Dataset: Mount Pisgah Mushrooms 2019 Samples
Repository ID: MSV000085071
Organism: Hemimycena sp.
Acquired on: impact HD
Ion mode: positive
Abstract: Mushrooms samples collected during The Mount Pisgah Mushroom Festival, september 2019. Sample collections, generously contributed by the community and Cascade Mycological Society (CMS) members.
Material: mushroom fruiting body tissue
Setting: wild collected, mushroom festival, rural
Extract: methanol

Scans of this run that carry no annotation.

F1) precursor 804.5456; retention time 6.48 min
[86.064,889]
[120.939,1202]
[124.975,453]
[146.957,6030]
[184.053,9999]
[185.058,928]
[205.998,3203]
[207.981,3315]
[437.181,466]
[599.502,1460]
[600.506,658]
[601.516,666]
[603.536,1712]
[604.534,627]
[621.489,2505]
[622.492,1272]
[623.499,1765]
[624.501,676]
[625.521,1913]
[626.514,732]
[657.512,1246]
[717.451,915]
[718.446,575]
[719.456,1050]
[720.475,527]
[744.578,1538]
[745.487,1586]
[745.585,549]
[747.499,2505]
[748.498,933]
[749.510,2365]
[750.517,719]
[763.443,623]
[765.428,549]
[802.594,972]
[804.544,1446]

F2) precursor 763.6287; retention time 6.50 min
[95.056,348]
[123.090,221]
[124.972,354]
[144.077,223]
[163.985,346]
[184.053,9999]
[185.055,607]
[236.133,1646]
[237.134,340]
[239.220,333]
[263.222,292]
[313.262,331]
[337.258,233]
[480.370,345]
[481.364,224]
[482.378,573]
[498.378,2509]
[499.379,885]
[500.391,3839]
[501.394,1017]
[502.409,1281]
[503.405,296]
[575.505,4610]
[576.505,2367]
[577.518,2282]
[578.523,774]
[603.537,265]
[672.521,317]
[673.536,1141]
[674.530,396]
[686.576,299]
[760.605,2431]
[761.609,1425]
[763.631,5502]

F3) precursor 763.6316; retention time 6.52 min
[81.037,227]
[95.054,368]
[109.073,231]
[135.091,211]
[137.106,247]
[144.077,355]
[163.988,505]
[184.052,9999]
[185.056,909]
[236.133,1659]
[239.221,252]
[263.222,251]
[313.263,312]
[350.259,214]
[480.363,937]
[481.364,323]
[482.379,615]
[484.394,217]
[498.377,2678]
[499.379,580]
[500.392,3863]
[501.395,1280]
[502.406,1290]
[503.408,433]
[575.500,3609]
[576.506,1844]
[577.516,2501]
[578.517,738]
[603.532,480]
[672.527,223]
[673.535,1102]
[674.539,222]
[686.560,273]
[760.608,1513]
[761.607,835]
[763.630,4510]

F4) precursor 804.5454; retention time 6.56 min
[86.066,1494]
[146.957,4709]
[184.052,9999]
[185.056,737]
[205.999,3418]
[207.978,3281]
[263.226,646]
[265.239,601]
[599.503,1439]
[601.529,570]
[602.522,596]
[603.527,1579]
[604.537,691]
[621.484,3008]
[622.488,1176]
[623.498,2215]
[624.508,661]
[625.518,2246]
[657.509,833]
[658.515,918]
[670.541,540]
[717.452,1544]
[718.454,828]
[719.461,1095]
[744.582,1095]
[745.471,949]
[745.573,696]
[746.489,914]
[747.501,2145]
[748.501,1070]
[749.509,2075]
[750.518,833]
[763.426,818]
[801.623,580]
[802.603,828]
[804.557,2130]

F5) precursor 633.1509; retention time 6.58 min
[73.012,174]
[175.016,188]
[223.044,241]
[300.048,149]
[301.044,256]
[335.165,184]
[341.185,144]
[355.060,159]
[357.056,249]
[358.056,235]
[393.254,136]
[471.001,144]
[631.320,136]
[631.467,216]
[633.151,9999]

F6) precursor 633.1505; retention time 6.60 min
[73.014,233]
[134.977,195]
[225.041,334]
[229.186,222]
[281.035,187]
[284.995,190]
[299.050,244]
[631.434,404]
[633.149,9999]

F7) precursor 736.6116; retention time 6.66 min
[144.078,251]
[162.091,156]
[184.052,119]
[236.133,1433]
[237.135,176]
[456.363,727]
[457.366,258]
[474.374,4130]
[475.378,1310]
[476.383,146]
[480.367,372]
[481.365,148]
[498.375,1468]
[499.377,477]
[500.385,167]
[599.503,87]
[736.611,9999]

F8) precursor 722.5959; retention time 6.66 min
[95.055,82]
[120.939,223]
[144.077,184]
[236.132,1373]
[237.137,129]
[263.224,91]
[442.347,522]
[443.350,165]
[457.226,108]
[460.358,4033]
[461.362,1293]
[462.362,226]
[474.374,139]
[480.363,493]
[481.368,126]
[498.375,1594]
[499.378,387]
[500.390,121]
[578.519,360]
[579.530,105]
[599.503,469]
[600.501,172]
[601.517,281]
[603.533,134]
[621.486,493]
[622.488,384]
[623.497,251]
[624.501,117]
[625.513,144]
[719.460,295]
[720.466,145]
[722.595,9999]

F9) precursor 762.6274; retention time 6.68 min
[109.074,204]
[163.984,380]
[184.052,9018]
[185.056,900]
[236.133,1255]
[239.219,275]
[313.262,313]
[350.261,237]
[480.362,433]
[481.370,185]
[482.378,433]
[483.388,199]
[498.377,2330]
[499.377,691]
[500.390,3674]
[501.393,813]
[502.405,1075]
[503.407,261]
[575.503,2719]
[576.505,1451]
[577.520,1576]
[578.525,871]
[579.521,204]
[601.521,237]
[603.533,703]
[604.537,314]
[671.525,380]
[672.525,2176]
[673.531,798]
[674.535,289]
[685.557,347]
[686.565,236]
[759.598,1961]
[760.609,1932]
[762.628,9999]

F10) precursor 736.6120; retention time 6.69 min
[144.077,168]
[162.090,87]
[184.053,112]
[236.133,1171]
[237.136,174]
[456.363,532]
[457.369,187]
[472.360,89]
[474.374,3808]
[475.380,1087]
[476.381,226]
[480.364,446]
[481.374,99]
[498.375,1466]
[499.379,409]
[500.388,193]
[575.502,97]
[599.501,124]
[736.611,9999]

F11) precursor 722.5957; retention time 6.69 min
[109.073,90]
[120.939,240]
[123.090,105]
[144.077,174]
[162.089,126]
[236.133,1252]
[237.134,178]
[263.224,96]
[442.349,655]
[443.349,168]
[460.358,3921]
[461.363,1207]
[462.366,197]
[474.374,157]
[480.364,509]
[481.369,142]
[484.360,109]
[498.376,1506]
[499.378,479]
[578.522,305]
[579.527,103]
[599.502,594]
[600.507,405]
[601.518,228]
[603.534,159]
[604.549,125]
[621.487,594]
[622.486,457]
[623.497,291]
[625.522,212]
[719.462,239]
[720.467,199]
[722.596,9999]

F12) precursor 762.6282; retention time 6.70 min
[86.066,260]
[95.055,186]
[124.973,194]
[144.078,237]
[163.984,332]
[184.053,9306]
[185.055,877]
[236.133,1350]
[237.134,226]
[239.217,220]
[263.223,211]
[480.366,554]
[481.365,310]
[482.380,604]
[498.374,2060]
[499.381,748]
[500.392,3127]
[501.398,1156]
[502.404,910]
[503.413,340]
[575.501,2910]
[576.505,1212]
[577.516,1197]
[578.521,622]
[601.520,207]
[603.533,473]
[604.534,267]
[671.530,515]
[672.528,2291]
[673.532,831]
[674.540,208]
[685.555,306]
[759.595,1484]
[760.604,1791]
[762.627,9999]

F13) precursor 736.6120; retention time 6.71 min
[144.076,216]
[162.090,93]
[236.133,1318]
[237.134,131]
[456.362,612]
[457.370,153]
[472.361,88]
[474.375,3969]
[475.379,1106]
[476.382,183]
[480.364,416]
[481.371,122]
[498.376,1614]
[499.380,524]
[500.393,173]
[736.612,9999]

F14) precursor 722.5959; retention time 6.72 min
[95.056,117]
[120.940,307]
[123.089,106]
[144.078,235]
[162.089,131]
[236.133,1230]
[237.138,136]
[265.237,83]
[442.350,570]
[443.354,184]
[460.358,3759]
[461.362,1109]
[462.366,128]
[474.377,120]
[480.366,452]
[481.367,82]
[498.377,1240]
[499.379,464]
[500.382,156]
[578.517,428]
[599.504,575]
[600.503,303]
[601.514,184]
[602.522,93]
[603.534,167]
[604.542,117]
[621.486,724]
[622.488,417]
[623.497,374]
[624.507,115]
[625.514,169]
[627.534,84]
[719.463,350]
[720.472,228]
[720.590,87]
[722.595,9999]

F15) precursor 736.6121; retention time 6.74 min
[144.078,167]
[162.089,88]
[163.986,105]
[184.053,120]
[236.133,1395]
[237.137,213]
[456.362,608]
[457.365,141]
[474.375,3867]
[475.379,1113]
[476.381,191]
[480.366,428]
[481.367,152]
[498.375,1431]
[499.381,383]
[500.387,166]
[599.506,119]
[736.611,9999]

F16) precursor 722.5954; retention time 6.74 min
[120.939,472]
[144.077,237]
[162.090,155]
[236.133,1263]
[237.137,159]
[263.222,175]
[265.237,101]
[439.215,130]
[442.347,538]
[443.350,102]
[457.228,101]
[460.358,3862]
[461.362,1150]
[462.362,132]
[474.374,245]
[480.362,432]
[481.371,101]
[498.375,1143]
[499.378,402]
[500.385,171]
[578.523,517]
[579.524,179]
[599.504,733]
[600.504,354]
[601.518,488]
[603.530,228]
[604.537,144]
[621.485,880]
[622.488,752]
[623.499,370]
[624.505,140]
[625.513,273]
[626.523,167]
[719.460,366]
[720.467,242]
[722.596,9999]

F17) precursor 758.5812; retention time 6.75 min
[184.053,9999]
[185.056,644]
[236.133,204]
[498.374,403]
[500.392,515]
[575.502,755]
[576.506,289]
[577.519,278]
[599.504,551]
[615.536,395]
[671.522,1172]
[672.528,493]
[758.584,1091]

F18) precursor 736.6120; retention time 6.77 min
[144.078,303]
[162.090,101]
[163.984,88]
[184.052,105]
[236.133,1588]
[237.136,172]
[456.364,585]
[457.368,145]
[472.359,104]
[474.375,4033]
[475.378,1197]
[476.380,196]
[480.366,402]
[481.362,91]
[498.377,1267]
[499.379,450]
[500.387,164]
[575.500,115]
[599.501,91]
[736.612,9999]

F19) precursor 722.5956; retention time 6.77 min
[95.057,165]
[120.939,400]
[121.074,146]
[123.090,159]
[144.077,224]
[236.133,1442]
[237.138,215]
[263.224,179]
[439.220,105]
[442.346,505]
[443.347,161]
[460.359,3620]
[461.362,943]
[462.364,158]
[480.370,318]
[481.369,172]
[498.375,1542]
[499.380,417]
[578.520,624]
[579.527,270]
[580.524,105]
[599.503,1003]
[600.509,371]
[601.519,370]
[602.515,188]
[603.540,242]
[604.537,206]
[621.484,1196]
[622.486,650]
[623.498,455]
[624.505,111]
[625.515,279]
[626.528,154]
[719.464,449]
[720.477,227]
[722.595,9999]

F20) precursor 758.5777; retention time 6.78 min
[184.053,9999]
[185.056,553]
[498.374,347]
[500.391,507]
[575.503,665]
[576.508,262]
[577.516,247]
[599.504,316]
[615.534,391]
[671.524,845]
[672.527,420]
[758.582,1059]

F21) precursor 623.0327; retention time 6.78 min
[289.930,424]
[331.943,713]
[351.951,857]
[393.965,1375]
[413.970,1099]
[415.963,1194]
[455.983,1404]
[457.980,440]
[475.991,1359]
[477.983,3077]
[540.004,8754]
[541.009,758]
[558.014,2979]
[623.031,9999]

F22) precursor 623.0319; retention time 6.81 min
[287.935,506]
[289.932,472]
[309.942,412]
[329.950,447]
[331.945,994]
[351.950,709]
[353.946,557]
[393.962,1616]
[395.962,407]
[413.967,1001]
[415.966,1249]
[455.985,1396]
[457.979,548]
[475.989,1650]
[477.984,2989]
[540.004,7825]
[541.006,1121]
[558.015,2809]
[623.032,9999]

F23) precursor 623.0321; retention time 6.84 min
[287.934,351]
[289.929,484]
[331.945,780]
[351.950,512]
[393.961,1525]
[395.958,456]
[413.969,983]
[415.963,827]
[455.979,1619]
[457.977,525]
[475.992,1345]
[477.986,3670]
[540.004,7352]
[541.008,729]
[558.013,2335]
[623.032,9999]

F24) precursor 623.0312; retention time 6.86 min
[269.922,483]
[290.917,465]
[331.945,1103]
[351.953,568]
[353.948,424]
[391.970,401]
[393.961,1474]
[413.971,816]
[415.963,1059]
[455.983,1984]
[457.983,460]
[475.990,1650]
[477.984,3153]
[540.003,8512]
[541.006,1134]
[558.015,2512]
[623.031,9999]

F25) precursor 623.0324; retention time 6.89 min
[289.929,722]
[331.945,716]
[351.951,716]
[353.945,517]
[373.959,469]
[393.963,1581]
[413.970,1603]
[415.964,1072]
[455.981,1927]
[475.989,1682]
[477.984,3951]
[478.984,536]
[540.003,9363]
[541.008,1091]
[558.015,3348]
[623.032,9999]

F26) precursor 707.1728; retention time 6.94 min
[73.012,118]
[208.109,142]
[223.046,234]
[224.045,154]
[225.043,155]
[236.132,302]
[237.136,104]
[267.987,126]
[285.000,155]
[299.050,330]
[300.046,132]
[301.043,171]
[355.057,469]
[356.059,241]
[357.062,343]
[358.065,154]
[360.021,125]
[362.016,104]
[373.093,111]
[428.334,137]
[431.078,168]
[446.343,556]
[447.350,215]
[460.355,283]
[472.359,209]
[474.377,482]
[475.374,106]
[495.254,155]
[551.324,491]
[607.375,124]
[663.445,194]
[664.453,108]
[704.643,153]
[705.401,103]
[705.456,133]
[707.171,9999]

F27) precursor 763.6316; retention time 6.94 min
[95.056,373]
[124.975,251]
[144.079,430]
[163.987,1226]
[184.052,9999]
[185.057,2388]
[186.057,549]
[236.133,2870]
[265.241,285]
[350.260,311]
[480.363,844]
[482.382,1311]
[483.381,388]
[484.393,446]
[498.376,3515]
[499.378,1161]
[500.391,5815]
[501.395,1979]
[502.408,1552]
[503.409,568]
[575.503,1875]
[576.506,1105]
[577.518,2474]
[578.526,542]
[601.520,296]
[602.525,243]
[603.534,732]
[604.541,279]
[625.513,418]
[672.524,310]
[673.535,1166]
[723.492,244]
[760.495,301]
[760.605,1923]
[761.606,859]
[763.632,9589]

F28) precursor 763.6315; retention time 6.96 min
[120.940,461]
[144.078,293]
[163.987,1631]
[184.053,9380]
[185.057,1792]
[186.057,789]
[236.133,2617]
[237.137,367]
[239.222,359]
[265.241,351]
[480.369,1231]
[481.361,355]
[482.381,1553]
[483.385,290]
[484.396,309]
[498.375,3894]
[499.381,1427]
[500.392,7396]
[501.392,1663]
[502.404,2247]
[503.406,550]
[575.502,2555]
[576.506,1501]
[577.516,2168]
[578.522,805]
[602.521,331]
[603.533,1249]
[604.538,578]
[625.518,625]
[672.527,364]
[673.532,960]
[674.542,442]
[723.498,390]
[760.602,1923]
[761.614,1012]
[763.631,9999]

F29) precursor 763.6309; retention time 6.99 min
[120.939,475]
[163.986,1559]
[184.053,8429]
[185.056,1626]
[186.057,330]
[236.133,2355]
[265.240,419]
[313.265,419]
[337.268,293]
[480.368,755]
[481.366,421]
[482.379,1137]
[484.392,394]
[498.376,3277]
[499.379,1179]
[500.390,6309]
[501.394,1662]
[502.406,2239]
[503.409,555]
[575.501,1970]
[576.503,1077]
[577.516,2082]
[578.525,589]
[601.521,316]
[603.535,1221]
[604.540,421]
[623.500,325]
[625.516,371]
[672.530,348]
[673.537,1117]
[674.541,414]
[723.488,310]
[760.495,296]
[760.600,1339]
[761.609,559]
[763.631,9999]

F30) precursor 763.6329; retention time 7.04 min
[95.055,344]
[120.938,444]
[144.079,633]
[163.987,1286]
[184.053,7773]
[185.055,1260]
[186.058,653]
[236.133,2984]
[237.139,344]
[239.219,341]
[350.260,309]
[480.365,1298]
[482.379,1516]
[484.393,409]
[498.375,4073]
[499.377,981]
[500.392,7720]
[501.396,2159]
[502.406,3042]
[503.414,757]
[575.501,2181]
[576.505,1032]
[577.518,1580]
[578.522,579]
[602.522,338]
[603.532,1626]
[604.539,349]
[623.502,313]
[625.516,616]
[673.537,1290]
[674.534,370]
[723.500,354]
[760.491,382]
[760.601,1817]
[761.609,947]
[763.632,9999]

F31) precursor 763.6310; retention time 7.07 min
[120.939,450]
[124.972,389]
[144.078,670]
[163.986,1004]
[184.052,8218]
[185.055,1432]
[186.058,451]
[236.132,3609]
[480.361,936]
[482.383,1085]
[483.382,532]
[484.394,374]
[498.376,5087]
[499.381,934]
[500.392,8622]
[501.393,1828]
[502.408,2201]
[503.410,552]
[575.502,2012]
[576.504,1235]
[577.518,1493]
[578.518,791]
[603.534,1508]
[604.535,573]
[605.546,366]
[623.497,387]
[625.516,534]
[672.527,383]
[673.536,1177]
[674.542,357]
[686.570,347]
[721.478,338]
[760.491,444]
[760.605,1815]
[761.609,755]
[763.632,9999]

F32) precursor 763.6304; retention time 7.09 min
[120.940,448]
[144.078,317]
[163.986,1232]
[184.052,6265]
[185.055,932]
[186.056,417]
[200.107,347]
[236.133,3620]
[237.137,315]
[480.365,1104]
[481.374,311]
[482.379,1344]
[483.387,282]
[484.391,328]
[498.375,3602]
[499.379,1063]
[500.390,7767]
[501.395,2196]
[502.408,2317]
[503.410,754]
[575.502,1459]
[576.506,907]
[577.516,1550]
[578.519,380]
[602.522,402]
[603.533,1272]
[604.539,371]
[623.498,316]
[625.518,436]
[673.531,1250]
[674.541,365]
[686.561,273]
[723.492,354]
[760.603,1576]
[761.600,738]
[763.631,9999]

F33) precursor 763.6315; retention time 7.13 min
[144.076,475]
[162.088,359]
[163.986,1570]
[184.052,4762]
[185.057,878]
[186.055,571]
[236.132,2300]
[237.136,493]
[239.225,309]
[265.238,330]
[480.365,1178]
[482.378,1356]
[483.385,545]
[484.396,279]
[498.377,3745]
[499.378,848]
[500.389,8083]
[501.397,2194]
[502.403,1890]
[503.411,578]
[575.500,2006]
[576.501,919]
[577.518,1317]
[578.521,381]
[601.516,400]
[602.516,289]
[603.536,1294]
[604.542,632]
[623.500,282]
[625.512,438]
[673.530,975]
[674.535,435]
[686.567,438]
[760.604,1756]
[761.602,661]
[763.630,9999]

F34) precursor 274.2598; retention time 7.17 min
[88.045,1489]
[106.059,789]
[173.054,442]
[231.229,449]
[256.249,2040]
[274.259,9999]

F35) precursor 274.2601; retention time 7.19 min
[88.046,1709]
[102.063,540]
[106.058,937]
[148.056,870]
[159.057,525]
[229.120,622]
[230.119,585]
[256.247,1776]
[274.259,9999]

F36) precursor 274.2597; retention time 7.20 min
[80.915,428]
[88.044,446]
[106.056,553]
[117.042,862]
[191.073,559]
[218.100,417]
[230.126,749]
[256.245,1433]
[274.261,9999]

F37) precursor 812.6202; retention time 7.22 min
[86.064,214]
[120.937,232]
[146.955,428]
[184.053,9999]
[185.055,550]
[207.980,1294]
[300.280,238]
[603.532,333]
[604.540,269]
[625.514,213]
[626.521,293]
[671.529,276]
[749.510,205]
[750.513,251]
[809.593,549]
[810.540,268]
[810.607,291]
[812.616,1054]

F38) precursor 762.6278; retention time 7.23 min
[120.939,242]
[144.075,217]
[163.985,479]
[184.053,6103]
[185.056,1102]
[186.057,192]
[236.133,1684]
[237.135,237]
[480.363,579]
[482.380,706]
[483.390,187]
[498.378,2033]
[499.376,629]
[500.391,3235]
[501.397,935]
[502.404,835]
[503.411,262]
[575.503,807]
[576.506,494]
[577.514,643]
[578.518,180]
[601.515,426]
[603.533,789]
[604.535,318]
[625.520,195]
[671.522,395]
[672.528,1479]
[673.536,770]
[674.544,202]
[685.566,225]
[686.565,170]
[758.582,185]
[759.591,1365]
[760.490,181]
[760.602,986]
[762.627,9999]

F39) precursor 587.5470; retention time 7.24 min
[269.117,156]
[558.010,264]
[584.363,211]
[585.417,197]
[585.481,438]
[587.547,9999]

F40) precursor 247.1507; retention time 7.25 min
[107.034,881]
[124.060,9999]
[125.062,535]
[148.063,2737]
[165.092,644]
